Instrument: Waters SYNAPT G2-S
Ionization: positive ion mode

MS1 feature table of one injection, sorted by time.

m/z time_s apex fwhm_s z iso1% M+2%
116.068 777 4.6e2 12 - - -
487.149 777 3.7e2 64 - - -
408.177 777 3.4e2 7 - - -
302.042 777 3.1e2 19 - - -
194.115 778 5.6e2 16 - - -
355.364 778 3.4e2 46 - - -
399.352 778 3.3e2 12 - - -
152.068 778 3.3e2 20 - - -
792.653 778 3.2e2 14 - - -
506.209 778 3.0e2 7 - - -
335.338 779 3.8e2 8 - - -
744.553 779 3.4e2 31 - - -
401.210 781 3.6e2 11 - - -
709.636 782 3.1e2 18 - - -
488.197 782 2.7e2 13 - - -
371.121 783 5.8e2 13 - - -
351.110 783 4.8e2 33 - - -
232.068 783 3.9e2 10 - - -
348.081 783 3.8e2 52 - - -
332.186 783 3.6e2 16 - - -
277.067 783 3.3e2 40 - - -
345.091 784 5.7e2 27 - - -
263.051 784 4.1e2 46 - - -
417.164 784 3.4e2 38 - - -
317.080 784 3.4e2 13 - - -
706.336 784 2.8e2 18 - - -
361.137 784 2.7e2 16 - - -
652.565 785 5.8e2 13 - - -
413.259 785 4.0e2 20 - - -
309.143 786 4.2e2 39 - - -
643.259 786 3.4e2 13 - - -
272.091 787 3.9e2 23 - - -
333.054 787 3.9e2 8 - - -
526.423 787 3.7e2 15 - - -
482.398 787 3.0e2 71 - - -
588.199 787 2.9e2 4 - - -
682.569 788 6.4e2 56 - - -
400.135 788 3.9e2 20 - - -
199.178 788 2.7e2 18 - - -
644.483 789 3.2e2 12 - - -
